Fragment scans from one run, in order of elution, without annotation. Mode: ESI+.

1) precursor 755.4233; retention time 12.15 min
• 133.0885(2%)
• 175.0971(1%)
• 210.1185(1%)
• 507.3021(1%)
• 702.9655(1%)
• 725.4251(1%)
• 725.9213(1%)
• 745.9064(1%)
• 753.5419(1%)
• 755.4219(100%)

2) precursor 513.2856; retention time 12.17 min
• 89.0606(22%)
• 102.0684(6%)
• 111.0430(19%)
• 133.0561(5%)
• 133.0844(11%)
• 177.1137(4%)
• 199.0937(6%)
• 221.1088(5%)
• 498.9306(4%)
• 513.2864(100%)

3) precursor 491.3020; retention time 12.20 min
• 89.0607(2%)
• 133.0855(1%)
• 177.1137(4%)
• 199.1275(2%)
• 221.1384(4%)
• 265.1660(4%)
• 287.1805(2%)
• 309.1917(2%)
• 353.2177(2%)
• 491.3040(100%)

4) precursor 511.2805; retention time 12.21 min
• 117.0902(2%)
• 198.7971(2%)
• 221.1387(2%)
• 287.1794(2%)
• 353.2249(3%)
• 358.8942(2%)
• 491.2996(2%)
• 505.9772(21%)
• 506.3132(3%)
• 511.2806(100%)

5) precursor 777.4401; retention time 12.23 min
• 713.9616(2%)
• 733.4244(1%)
• 747.4360(1%)
• 747.8950(1%)
• 747.9390(2%)
• 758.6763(2%)
• 769.9623(1%)
• 777.4349(100%)

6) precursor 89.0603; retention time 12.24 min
• 56.9419(100%)

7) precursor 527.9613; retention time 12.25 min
• 177.1111(1%)
• 188.1038(1%)
• 221.1433(1%)
• 254.1387(1%)
• 487.3028(1%)
• 511.9408(1%)
• 517.2900(1%)
• 521.6284(1%)
• 522.6220(1%)
• 527.9686(100%)

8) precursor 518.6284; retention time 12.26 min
• 89.0592(1%)
• 133.0880(2%)
• 175.0871(1%)
• 221.1379(1%)
• 234.1240(2%)
• 321.8435(2%)
• 425.2475(1%)
• 468.9354(3%)
• 483.2745(1%)
• 518.6290(100%)

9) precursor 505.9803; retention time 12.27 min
• 89.0598(1%)
• 133.0863(2%)
• 177.1136(2%)
• 199.1254(1%)
• 221.1402(2%)
• 243.1535(4%)
• 265.1668(3%)
• 287.1763(1%)
• 353.2176(1%)
• 505.9799(100%)

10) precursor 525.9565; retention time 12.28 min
• 89.0563(3%)
• 223.1541(3%)
• 248.8975(4%)
• 331.7020(3%)
• 367.8989(4%)
• 441.2769(2%)
• 505.9795(8%)
• 506.3156(6%)
• 520.6555(21%)
• 525.9548(100%)

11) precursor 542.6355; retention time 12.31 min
• 221.1077(2%)
• 254.1367(1%)
• 265.1310(1%)
• 331.1981(1%)
• 349.1419(1%)
• 419.8216(1%)
• 479.4532(1%)
• 535.2990(1%)
• 536.3113(1%)
• 542.6373(100%)

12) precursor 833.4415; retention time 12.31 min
• 446.2094(1%)
• 446.2661(3%)
• 578.3334(1%)
• 800.1675(3%)
• 810.4339(9%)
• 810.9441(7%)
• 824.8775(2%)
• 830.0641(3%)
• 831.5839(1%)
• 833.4423(100%)

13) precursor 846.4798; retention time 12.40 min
• 829.5644(1%)
• 841.8486(1%)
• 843.6459(1%)
• 844.7229(1%)
• 844.8217(1%)
• 846.4843(100%)

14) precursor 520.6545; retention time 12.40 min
• 89.0598(5%)
• 133.0852(3%)
• 155.0967(2%)
• 177.1139(3%)
• 199.1262(4%)
• 221.1409(3%)
• 243.1522(2%)
• 265.1653(3%)
• 331.2023(2%)
• 520.6534(100%)

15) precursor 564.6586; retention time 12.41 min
• 166.0923(1%)
• 199.1198(1%)
• 276.1553(1%)
• 353.2003(1%)
• 364.2035(1%)
• 455.9238(1%)
• 529.3107(1%)
• 549.9734(1%)
• 558.0193(1%)
• 564.6594(100%)

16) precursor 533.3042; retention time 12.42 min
• 89.0596(1%)
• 221.1339(4%)
• 248.7954(1%)
• 363.6969(1%)
• 392.2764(2%)
• 508.5336(4%)
• 508.6048(1%)
• 531.0515(1%)
• 533.3049(100%)

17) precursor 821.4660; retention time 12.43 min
• 155.1109(2%)
• 177.1114(2%)
• 326.6915(3%)
• 801.0638(3%)
• 813.4709(2%)
• 814.6389(3%)
• 817.4200(3%)
• 819.5573(3%)
• 819.9333(4%)
• 821.4617(100%)

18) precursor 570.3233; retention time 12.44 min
• 133.0852(2%)
• 177.1116(1%)
• 270.1312(1%)
• 410.7668(1%)
• 431.1312(1%)
• 550.0010(4%)
• 550.3368(6%)
• 550.6752(1%)
• 551.0071(2%)
• 570.3208(100%)

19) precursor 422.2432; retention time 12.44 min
• 102.0688(2%)
• 199.1256(3%)
• 221.1407(3%)
• 243.1529(3%)
• 265.1657(2%)
• 277.8122(2%)
• 307.8292(2%)
• 341.9106(3%)
• 418.2326(2%)
• 422.2415(100%)

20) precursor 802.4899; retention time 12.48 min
• 89.0607(3%)
• 95.0849(1%)
• 133.0864(2%)
• 155.1018(3%)
• 212.1370(2%)
• 221.1384(3%)
• 725.1290(2%)
• 726.9089(2%)
• 797.2365(3%)
• 802.4885(100%)

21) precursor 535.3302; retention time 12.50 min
• 131.0700(2%)
• 133.0900(2%)
• 155.0997(3%)
• 199.1260(3%)
• 221.1398(6%)
• 243.1537(2%)
• 265.1661(4%)
• 397.7477(3%)
• 419.2526(4%)
• 535.3315(100%)

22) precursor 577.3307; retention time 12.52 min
• 210.1139(1%)
• 221.1467(1%)
• 277.8133(1%)
• 306.1516(1%)
• 317.1901(1%)
• 340.4001(2%)
• 460.7530(1%)
• 535.2878(1%)
• 557.6610(2%)
• 577.3304(100%)

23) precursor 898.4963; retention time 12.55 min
• 80.0523(1%)
• 866.4758(1%)
• 866.9865(1%)
• 868.5223(1%)
• 869.0239(2%)
• 869.5313(1%)
• 870.9386(2%)
• 872.6461(1%)
• 876.4651(1%)
• 898.4970(100%)

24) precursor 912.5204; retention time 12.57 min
• 657.1298(1%)
• 910.0679(1%)
• 911.0049(1%)
• 912.5215(100%)

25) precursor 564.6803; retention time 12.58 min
• 133.0863(2%)
• 156.1012(1%)
• 177.1149(1%)
• 221.1406(1%)
• 243.1510(2%)
• 309.1957(2%)
• 332.2093(1%)
• 397.2446(2%)
• 419.2618(1%)
• 564.6799(100%)

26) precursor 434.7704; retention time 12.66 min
• 102.0670(4%)
• 177.1123(5%)
• 199.1261(11%)
• 221.1397(7%)
• 243.1505(9%)
• 265.1690(10%)
• 309.1954(5%)
• 323.8669(4%)
• 382.9033(5%)
• 434.7694(100%)

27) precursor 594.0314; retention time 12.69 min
• 168.1054(1%)
• 177.1154(1%)
• 199.1240(1%)
• 243.1521(2%)
• 265.1619(3%)
• 441.2666(1%)
• 507.8074(1%)
• 573.8473(1%)
• 580.0293(1%)
• 594.0309(100%)

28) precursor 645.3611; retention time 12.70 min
• 604.2032(1%)
• 605.1285(1%)
• 630.6842(1%)
• 631.0212(1%)
• 638.0182(1%)
• 639.3762(1%)
• 639.4197(1%)
• 641.0634(1%)
• 643.1718(1%)
• 645.3644(100%)

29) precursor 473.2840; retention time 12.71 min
• 89.0614(2%)
• 133.0851(2%)
• 199.1271(3%)
• 243.1496(2%)
• 254.1451(1%)
• 331.1903(1%)
• 375.2255(2%)
• 468.2847(4%)
• 468.5301(2%)
• 473.2848(100%)

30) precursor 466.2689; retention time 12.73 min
• 89.0614(4%)
• 102.0666(3%)
• 287.1763(5%)
• 293.1577(3%)
• 365.8655(4%)
• 376.8115(3%)
• 410.2303(3%)
• 451.2901(3%)
• 462.5215(3%)
• 466.2688(100%)

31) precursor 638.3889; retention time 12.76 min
• 89.0604(2%)
• 133.0866(2%)
• 177.1125(4%)
• 199.1257(2%)
• 221.1391(3%)
• 265.1694(1%)
• 353.2210(2%)
• 419.2611(1%)
• 442.7777(1%)
• 638.3904(100%)

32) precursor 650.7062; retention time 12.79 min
• 133.0827(2%)
• 248.7935(2%)
• 607.0125(2%)
• 630.7047(3%)
• 631.3792(2%)
• 636.0153(3%)
• 646.1464(2%)
• 646.9807(2%)
• 647.9686(2%)
• 650.7048(100%)

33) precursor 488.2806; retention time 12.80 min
• 133.0865(4%)
• 221.1417(5%)
• 243.1522(3%)
• 265.1652(4%)
• 309.1851(2%)
• 373.9805(2%)
• 466.5102(2%)
• 473.5378(2%)
• 484.2888(6%)
• 488.2799(100%)

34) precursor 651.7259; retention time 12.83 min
• 89.0603(5%)
• 133.0878(9%)
• 177.1133(6%)
• 263.1404(4%)
• 287.1817(4%)
• 485.2927(4%)
• 636.0089(6%)
• 648.3104(4%)
• 649.4072(4%)
• 651.7251(100%)

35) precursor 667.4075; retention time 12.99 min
• 133.0874(4%)
• 265.1667(3%)
• 279.8406(3%)
• 441.2758(3%)
• 507.8121(3%)
• 614.8113(4%)
• 650.6561(4%)
• 662.4966(4%)
• 665.6638(4%)
• 667.4050(100%)

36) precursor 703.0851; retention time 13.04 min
• 314.8745(5%)
• 632.6935(5%)
• 670.0634(5%)
• 671.1555(5%)
• 688.9971(5%)
• 690.4196(5%)
• 698.3417(5%)
• 700.2462(6%)
• 700.3604(6%)
• 703.0834(100%)

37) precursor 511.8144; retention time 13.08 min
• 177.1096(8%)
• 221.1414(10%)
• 280.7222(8%)
• 309.1945(9%)
• 367.8893(8%)
• 500.0053(6%)
• 501.3140(8%)
• 502.4510(9%)
• 507.8090(11%)
• 511.8140(100%)

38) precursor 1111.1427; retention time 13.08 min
• 526.4800(1%)
• 1088.6091(1%)
• 1111.1422(100%)

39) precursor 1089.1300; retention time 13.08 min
• 89.0565(1%)
• 1084.0051(1%)
• 1087.3185(2%)
• 1089.1296(100%)

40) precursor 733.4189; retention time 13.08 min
• 89.0594(1%)
• 133.0845(1%)
• 489.3030(1%)
• 588.7777(1%)
• 639.5960(2%)
• 686.8259(2%)
• 703.6991(1%)
• 724.2698(2%)
• 727.4888(2%)
• 733.4200(100%)

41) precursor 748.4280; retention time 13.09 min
• 276.1589(1%)
• 636.5485(1%)
• 678.6506(2%)
• 701.3879(1%)
• 737.2626(1%)
• 737.3470(1%)
• 743.6884(2%)
• 745.0995(2%)
• 746.8945(2%)
• 748.4266(100%)

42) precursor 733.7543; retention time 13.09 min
• 133.0870(1%)
• 323.9145(2%)
• 506.2949(1%)
• 546.5181(1%)
• 584.6905(1%)
• 693.1599(1%)
• 700.1060(1%)
• 719.3834(1%)
• 730.6364(2%)
• 733.7527(100%)

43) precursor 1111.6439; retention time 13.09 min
• 1058.6257(1%)
• 1079.3262(2%)
• 1108.1526(2%)
• 1111.6427(100%)

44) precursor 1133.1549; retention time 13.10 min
• 1126.5707(1%)
• 1133.1526(100%)

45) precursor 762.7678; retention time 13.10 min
• 745.8534(2%)
• 745.9492(1%)
• 758.2756(2%)
• 760.6400(2%)
• 762.7684(100%)

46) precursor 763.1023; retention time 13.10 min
• 545.2034(1%)
• 611.1830(1%)
• 749.1095(1%)
• 751.4207(1%)
• 751.6726(1%)
• 755.6485(1%)
• 758.4933(1%)
• 759.6703(1%)
• 760.7879(1%)
• 763.1022(100%)

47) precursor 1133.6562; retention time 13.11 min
• 1089.6351(1%)
• 1133.6572(100%)

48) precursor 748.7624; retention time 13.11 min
• 148.1886(1%)
• 646.0864(1%)
• 678.5901(2%)
• 694.2966(2%)
• 698.0681(1%)
• 701.7794(1%)
• 743.6117(1%)
• 744.8460(2%)
• 746.6631(2%)
• 748.7609(100%)

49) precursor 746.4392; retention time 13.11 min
• 89.0576(1%)
• 166.0893(2%)
• 669.5920(1%)
• 705.8973(1%)
• 706.7275(2%)
• 726.0751(2%)
• 727.7665(2%)
• 740.7662(2%)
• 741.0930(2%)
• 746.4399(100%)

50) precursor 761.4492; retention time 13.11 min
• 144.0733(1%)
• 177.1142(2%)
• 741.0896(1%)
• 746.1984(2%)
• 755.3089(2%)
• 755.3632(1%)
• 755.9312(2%)
• 758.9175(1%)
• 759.7053(2%)
• 761.4507(100%)

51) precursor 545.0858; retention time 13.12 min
• 124.0826(4%)
• 133.0857(11%)
• 177.1134(4%)
• 221.1397(4%)
• 234.1469(4%)
• 265.1656(7%)
• 266.1682(4%)
• 279.8473(4%)
• 287.1814(5%)
• 545.0854(100%)

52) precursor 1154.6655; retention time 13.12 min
• 596.1830(1%)
• 1082.1821(1%)
• 1139.7074(2%)
• 1139.7678(1%)
• 1152.4900(2%)
• 1154.6639(100%)

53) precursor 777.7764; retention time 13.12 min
• 89.0614(1%)
• 737.2629(2%)
• 770.7617(1%)
• 770.8317(1%)
• 771.5132(2%)
• 773.4626(2%)
• 774.1827(2%)
• 774.4409(2%)
• 775.5564(2%)
• 777.7760(100%)

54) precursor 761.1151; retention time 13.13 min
• 324.1836(2%)
• 658.2006(2%)
• 749.5383(3%)
• 752.7595(3%)
• 755.4376(2%)
• 757.6568(3%)
• 757.7571(3%)
• 758.8046(3%)
• 759.5870(3%)
• 761.1171(100%)

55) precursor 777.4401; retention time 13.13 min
• 654.8892(1%)
• 712.3589(1%)
• 753.5323(1%)
• 770.5346(1%)
• 770.7629(2%)
• 771.2659(2%)
• 772.9811(2%)
• 774.5672(2%)
• 775.2911(1%)
• 777.4435(100%)

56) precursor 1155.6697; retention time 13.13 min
• 1113.2556(2%)
• 1129.0725(1%)
• 1135.7950(1%)
• 1145.1183(1%)
• 1149.0356(2%)
• 1152.8657(2%)
• 1155.6692(100%)

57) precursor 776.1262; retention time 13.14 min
• 707.5951(2%)
• 755.7802(4%)
• 768.4807(2%)
• 770.1143(2%)
• 771.1069(1%)
• 772.3966(2%)
• 773.2866(4%)
• 773.6718(4%)
• 774.3781(2%)
• 776.1242(100%)

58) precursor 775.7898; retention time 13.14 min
• 342.1979(2%)
• 608.3356(2%)
• 635.6160(2%)
• 741.1414(2%)
• 760.6074(2%)
• 766.2341(2%)
• 771.1075(2%)
• 773.4056(2%)
• 773.9138(2%)
• 775.7921(100%)

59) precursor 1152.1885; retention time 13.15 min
• 109.0655(1%)
• 219.1158(1%)
• 871.9938(4%)
• 1143.6467(4%)
• 1148.1544(4%)
• 1152.1914(100%)

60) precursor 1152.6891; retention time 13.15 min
• 202.1140(1%)
• 705.9296(1%)
• 1015.2122(2%)
• 1111.2117(3%)
• 1123.3054(3%)
• 1132.8746(3%)
• 1143.4137(4%)
• 1145.9587(3%)
• 1149.6191(3%)
• 1152.6891(100%)

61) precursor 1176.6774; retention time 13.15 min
• 1138.2421(1%)
• 1150.2518(1%)
• 1173.6171(2%)
• 1174.1282(2%)
• 1176.6758(100%)

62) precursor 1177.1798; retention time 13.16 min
• 533.4553(1%)
• 1137.8173(2%)
• 1177.1807(100%)

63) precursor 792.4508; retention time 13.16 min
• 753.2743(1%)
• 760.8488(2%)
• 760.9079(1%)
• 781.8331(1%)
• 788.0533(2%)
• 789.1751(2%)
• 789.3384(2%)
• 790.7530(2%)
• 790.8536(2%)
• 792.4513(100%)

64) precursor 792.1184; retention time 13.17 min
• 664.5078(1%)
• 706.2538(2%)
• 753.7662(1%)
• 756.0361(1%)
• 776.0948(1%)
• 777.4314(1%)
• 778.9719(3%)
• 789.8427(2%)
• 790.0504(2%)
• 792.1190(100%)

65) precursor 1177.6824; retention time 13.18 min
• 962.4023(1%)
• 1157.5151(2%)
• 1175.1039(1%)
• 1177.6798(100%)

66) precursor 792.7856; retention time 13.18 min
• 590.0125(2%)
• 697.2053(2%)
• 772.3112(1%)
• 777.7827(2%)
• 778.3508(1%)
• 787.4232(2%)
• 788.6760(2%)
• 789.4290(2%)
• 789.6169(1%)
• 792.7866(100%)

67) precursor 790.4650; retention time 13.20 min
• 577.6641(3%)
• 708.7368(3%)
• 774.8272(2%)
• 779.6031(3%)
• 786.1477(3%)
• 787.9908(3%)
• 788.2064(3%)
• 788.6044(5%)
• 788.8602(3%)
• 790.4686(100%)

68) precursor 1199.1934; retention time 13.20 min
• 1179.5602(1%)
• 1191.8496(2%)
• 1192.5352(1%)
• 1195.0928(2%)
• 1195.5085(2%)
• 1195.5958(1%)
• 1195.6610(1%)
• 1195.7325(3%)
• 1196.7577(2%)
• 1199.1948(100%)

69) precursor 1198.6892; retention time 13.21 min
• 577.5776(1%)
• 1100.8605(2%)
• 1194.7552(2%)
• 1195.9305(1%)
• 1198.6932(100%)

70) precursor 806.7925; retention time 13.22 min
• 786.3584(3%)
• 793.8015(3%)
• 795.8860(3%)
• 800.3012(3%)
• 801.2936(3%)
• 801.8970(3%)
• 802.1823(3%)
• 804.4796(3%)
• 804.9561(3%)
• 806.7931(100%)

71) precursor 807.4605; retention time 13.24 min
• 87.0453(1%)
• 795.0991(3%)
• 797.5861(3%)
• 802.2568(2%)
• 803.4211(3%)
• 803.6023(3%)
• 804.6504(2%)
• 805.0991(3%)
• 805.3212(2%)
• 807.4606(100%)

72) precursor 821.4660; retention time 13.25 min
• 691.2589(4%)
• 805.7561(3%)
• 810.3269(2%)
• 812.4255(2%)
• 817.0077(2%)
• 818.3663(3%)
• 818.6588(4%)
• 819.1496(3%)
• 819.5757(3%)
• 821.4676(100%)

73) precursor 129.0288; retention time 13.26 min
• 84.9578(5%)
• 96.9372(4%)
• 97.0056(24%)
• 100.9305(14%)
• 109.0230(2%)
• 129.0304(100%)

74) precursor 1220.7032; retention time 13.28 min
• 854.3604(6%)
• 925.5812(4%)
• 1171.3931(2%)
• 1197.0768(2%)
• 1205.6315(5%)
• 1215.6364(6%)
• 1216.1764(6%)
• 1218.4996(6%)
• 1218.6752(3%)
• 1220.7059(100%)

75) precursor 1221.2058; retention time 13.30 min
• 730.5256(2%)
• 1193.4191(2%)
• 1202.6492(4%)
• 1210.0199(5%)
• 1210.1389(1%)
• 1210.3014(6%)
• 1217.3851(5%)
• 1219.3623(5%)
• 1219.5114(1%)
• 1221.2046(100%)

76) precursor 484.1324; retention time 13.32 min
• 177.1165(2%)
• 283.2010(1%)
• 294.1054(1%)
• 294.8506(2%)
• 432.1488(3%)
• 439.9075(5%)
• 452.1501(2%)
• 468.9799(6%)
• 480.7030(8%)
• 484.1306(100%)

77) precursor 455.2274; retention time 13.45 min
• 255.1194(1%)
• 264.0158(1%)
• 265.1635(2%)
• 330.6909(1%)
• 404.7329(1%)
• 438.8405(4%)
• 446.8934(4%)
• 449.4555(2%)
• 451.4907(2%)
• 455.2254(100%)

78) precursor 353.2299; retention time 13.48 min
• 83.0488(9%)
• 133.0851(9%)
• 164.9250(13%)
• 197.1152(6%)
• 213.0908(8%)
• 253.2649(10%)
• 278.9096(6%)
• 279.1559(8%)
• 305.0224(9%)
• 353.2329(100%)

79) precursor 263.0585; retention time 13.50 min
• 61.0284(100%)
• 88.9678(35%)
• 132.9015(30%)
• 156.8923(81%)
• 156.9484(37%)
• 170.9712(61%)
• 174.9004(47%)
• 198.9382(84%)
• 219.0302(81%)
• 230.9941(46%)

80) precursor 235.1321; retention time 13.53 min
• 83.0829(35%)
• 98.9753(30%)
• 128.9436(70%)
• 140.8940(29%)
• 151.1474(45%)
• 153.0204(13%)
• 169.9367(10%)
• 202.9612(32%)
• 216.9406(100%)
• 216.9858(5%)

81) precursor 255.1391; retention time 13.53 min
• 55.0519(100%)
• 70.9811(78%)
• 84.9606(84%)
• 128.9669(65%)
• 140.0057(62%)
• 151.0753(57%)
• 151.1481(35%)
• 190.9435(90%)
• 205.0184(66%)
• 209.1574(59%)

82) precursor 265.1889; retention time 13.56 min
• 89.0599(7%)
• 115.9447(1%)
• 189.1612(3%)
• 200.8861(4%)
• 221.1384(4%)
• 232.9648(2%)
• 232.9928(12%)
• 251.1333(1%)
• 265.1899(100%)

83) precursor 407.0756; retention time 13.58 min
• 99.0810(65%)
• 111.0614(100%)
• 193.0776(38%)
• 255.0434(67%)
• 335.1667(44%)
• 347.1860(59%)
• 349.1949(32%)
• 375.2141(71%)
• 389.2368(33%)
• 407.0717(38%)

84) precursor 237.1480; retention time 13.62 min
• 56.9664(31%)
• 57.0688(38%)
• 68.9814(27%)
• 110.0083(26%)
• 128.9390(16%)
• 159.9249(16%)
• 160.9904(21%)
• 163.0386(100%)
• 192.9399(16%)
• 215.0766(20%)

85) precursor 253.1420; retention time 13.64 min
• 84.9609(100%)
• 95.0820(68%)
• 137.0628(39%)
• 169.0883(36%)
• 174.9545(68%)
• 179.0781(27%)
• 189.9663(44%)
• 195.0004(31%)
• 216.9389(29%)
• 253.1412(87%)

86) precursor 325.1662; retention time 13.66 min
• 261.0426(2%)
• 262.9946(2%)
• 279.1274(2%)
• 289.1322(2%)
• 292.9324(2%)
• 292.9897(5%)
• 293.0686(3%)
• 293.1714(2%)
• 307.0889(2%)
• 325.1656(100%)

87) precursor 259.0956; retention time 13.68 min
• 84.9591(100%)
• 86.9930(24%)
• 110.1046(24%)
• 164.8701(24%)
• 167.0007(43%)
• 190.9355(24%)
• 195.0099(21%)
• 197.0270(34%)
• 223.0732(29%)
• 259.0941(32%)

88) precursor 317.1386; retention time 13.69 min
• 105.0693(13%)
• 113.0742(21%)
• 207.0597(16%)
• 235.1152(17%)
• 239.1313(22%)
• 253.1349(17%)
• 281.2635(41%)
• 282.2155(13%)
• 299.2786(18%)
• 317.1359(100%)

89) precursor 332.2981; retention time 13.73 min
• 57.0688(4%)
• 114.0711(9%)
• 256.2605(8%)
• 282.2615(85%)
• 300.2736(12%)
• 332.2987(100%)

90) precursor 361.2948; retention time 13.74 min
• 114.0746(3%)
• 255.1532(1%)
• 308.1131(2%)
• 315.0508(2%)
• 328.8988(2%)
• 329.8853(2%)
• 343.0990(1%)
• 343.2141(1%)
• 344.2385(2%)
• 361.2933(100%)

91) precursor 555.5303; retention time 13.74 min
• 256.2646(13%)
• 282.2623(100%)
• 555.5303(84%)

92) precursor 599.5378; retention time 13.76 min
• 144.0748(8%)
• 281.2615(10%)
• 282.2613(100%)
• 283.2652(4%)
• 300.2786(5%)
• 326.2805(12%)

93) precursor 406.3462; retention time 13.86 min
• 147.0793(2%)
• 158.0964(3%)
• 206.8884(2%)
• 256.2637(6%)
• 300.2913(31%)
• 301.2945(2%)
• 326.2883(2%)
• 344.3126(11%)
• 388.3221(6%)
• 406.3505(100%)

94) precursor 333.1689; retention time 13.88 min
• 135.0824(8%)
• 203.0056(7%)
• 239.0747(10%)
• 255.1072(11%)
• 271.1385(45%)
• 277.0823(8%)
• 287.0041(8%)
• 301.0106(9%)
• 315.1244(6%)
• 333.1676(100%)

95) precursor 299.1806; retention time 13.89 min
• 57.0704(13%)
• 83.0498(10%)
• 84.9624(9%)
• 109.0990(6%)
• 121.0633(19%)
• 127.1141(10%)
• 183.0655(6%)
• 247.0172(9%)
• 269.0389(7%)
• 299.1823(100%)

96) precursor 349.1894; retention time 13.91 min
• 190.9426(26%)
• 225.1133(25%)
• 239.1240(47%)
• 243.0882(37%)
• 255.1595(74%)
• 261.1013(100%)
• 271.1544(30%)
• 281.1695(29%)
• 299.1515(45%)
• 317.1592(41%)

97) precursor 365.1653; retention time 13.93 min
• 93.0703(9%)
• 97.0273(12%)
• 183.0993(17%)
• 205.9825(10%)
• 255.1036(11%)
• 271.1371(100%)
• 277.0763(55%)
• 333.1358(35%)
• 333.2001(9%)
• 347.2240(11%)

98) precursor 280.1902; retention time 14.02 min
• 123.0793(16%)
• 153.0931(9%)
• 158.9545(19%)
• 172.8680(18%)
• 208.9392(17%)
• 215.9492(9%)
• 233.9366(7%)
• 243.9724(25%)
• 262.8604(18%)
• 280.1876(100%)

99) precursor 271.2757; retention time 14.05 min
• 136.1193(4%)
• 183.1735(2%)
• 210.9380(5%)
• 238.9110(2%)
• 238.9813(4%)
• 239.0084(6%)
• 253.1569(2%)
• 253.1803(3%)
• 261.9278(4%)
• 271.2756(100%)

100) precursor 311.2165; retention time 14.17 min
• 69.0705(22%)
• 84.9591(100%)
• 205.0201(29%)
• 209.9056(22%)
• 232.9089(21%)
• 247.0855(23%)
• 260.9328(19%)
• 260.9482(16%)
• 265.1804(19%)
• 279.0575(21%)

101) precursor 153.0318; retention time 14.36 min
• 88.9524(27%)
• 97.0669(16%)
• 105.0155(9%)
• 120.9768(70%)
• 121.0057(31%)
• 121.0437(7%)
• 122.9746(28%)
• 135.0228(43%)
• 143.9277(28%)
• 153.0314(100%)

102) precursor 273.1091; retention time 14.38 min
• 60.0414(68%)
• 86.9750(67%)
• 114.9709(95%)
• 122.9796(64%)
• 125.0953(77%)
• 170.9731(76%)
• 194.9455(100%)
• 195.8840(66%)
• 227.0686(73%)
• 255.0892(77%)

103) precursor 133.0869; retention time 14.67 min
• 56.9425(18%)
• 57.0177(6%)
• 68.9824(100%)
• 86.9530(6%)
• 96.9907(5%)
• 100.9318(7%)
• 101.0088(14%)

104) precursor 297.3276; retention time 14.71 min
• 95.0865(4%)
• 170.1137(5%)
• 177.1127(3%)
• 193.9759(2%)
• 210.1158(4%)
• 254.1413(13%)
• 264.9855(4%)
• 265.0066(4%)
• 289.1887(7%)
• 297.3278(100%)

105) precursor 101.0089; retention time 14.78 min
• 57.0183(13%)
• 68.9825(72%)
• 101.0086(100%)

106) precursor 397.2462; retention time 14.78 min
• 113.0570(18%)
• 124.0836(19%)
• 199.1263(23%)
• 221.1373(22%)
• 298.1855(32%)
• 309.1913(37%)
• 320.1862(18%)
• 323.8704(21%)
• 353.7202(18%)
• 397.2437(100%)

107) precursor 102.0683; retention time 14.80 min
• 58.0421(76%)
• 58.0674(5%)
• 69.9833(57%)
• 70.9818(8%)
• 71.0523(8%)
• 73.0287(100%)
• 80.0558(24%)
• 102.0706(24%)

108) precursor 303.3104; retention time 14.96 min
• 133.0822(4%)
• 205.1597(3%)
• 251.8124(8%)
• 270.9311(6%)
• 270.9860(3%)
• 285.1481(5%)
• 285.2658(5%)
• 288.0310(3%)
• 290.8550(10%)
• 303.3092(100%)

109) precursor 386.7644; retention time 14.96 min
• 177.1087(2%)
• 295.1925(7%)
• 340.8535(2%)
• 354.2000(3%)
• 354.9632(5%)
• 355.1786(2%)
• 363.7063(2%)
• 369.3492(2%)
• 370.0902(2%)
• 386.7650(100%)

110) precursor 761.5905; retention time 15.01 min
• 131.0676(2%)
• 177.1134(3%)
• 199.1279(5%)
• 287.6814(3%)
• 648.3484(2%)
• 679.2014(3%)
• 744.9363(5%)
• 746.5547(5%)
• 758.3576(2%)
• 761.5901(100%)

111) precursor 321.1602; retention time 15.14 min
• 57.0692(30%)
• 146.9781(19%)
• 211.1934(21%)
• 217.0710(16%)
• 228.9937(22%)
• 231.0754(30%)
• 233.0765(16%)
• 258.9955(27%)
• 286.9332(30%)
• 321.1615(100%)

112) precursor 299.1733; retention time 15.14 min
• 97.0969(7%)
• 169.1598(8%)
• 183.0924(34%)
• 210.0765(8%)
• 211.0872(100%)
• 236.9755(5%)
• 253.1316(7%)
• 267.1775(7%)

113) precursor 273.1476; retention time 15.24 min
• 82.9449(32%)
• 135.0778(57%)
• 206.0120(67%)
• 217.1705(43%)
• 222.9310(40%)
• 226.9050(23%)
• 227.2615(53%)
• 241.1295(24%)
• 256.2645(90%)
• 273.1462(100%)

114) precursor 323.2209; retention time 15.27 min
• 107.0851(4%)
• 258.9038(1%)
• 272.8994(3%)
• 277.0323(2%)
• 290.9443(2%)
• 291.1105(5%)
• 291.1936(11%)
• 301.0695(2%)
• 308.0455(4%)
• 323.2199(100%)

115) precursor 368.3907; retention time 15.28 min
• 143.0692(4%)
• 171.1403(2%)
• 229.1444(2%)
• 309.1705(4%)
• 319.0354(14%)
• 320.0326(3%)
• 332.8181(2%)
• 351.1454(2%)
• 351.2624(2%)
• 368.3896(100%)

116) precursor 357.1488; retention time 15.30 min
• 71.0836(5%)
• 133.0668(10%)
• 135.1180(6%)
• 238.0758(6%)
• 269.0001(6%)
• 279.1596(6%)
• 325.0648(11%)
• 325.1282(8%)
• 325.1711(12%)
• 357.1489(100%)

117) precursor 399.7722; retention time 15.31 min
• 80.0466(2%)
• 162.1093(1%)
• 320.1902(1%)
• 321.2114(3%)
• 325.2574(1%)
• 355.2662(1%)
• 367.2890(1%)
• 368.0593(1%)
• 382.2284(1%)
• 399.7727(100%)

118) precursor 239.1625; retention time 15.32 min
• 57.0350(23%)
• 57.0690(68%)
• 91.0539(53%)
• 105.0347(100%)
• 116.9316(26%)
• 119.0834(70%)
• 177.1606(34%)
• 180.9379(31%)
• 189.9078(20%)
• 206.9385(18%)

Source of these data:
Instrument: 6545 Q-TOF LC/MS
Run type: pooled QC
Dataset: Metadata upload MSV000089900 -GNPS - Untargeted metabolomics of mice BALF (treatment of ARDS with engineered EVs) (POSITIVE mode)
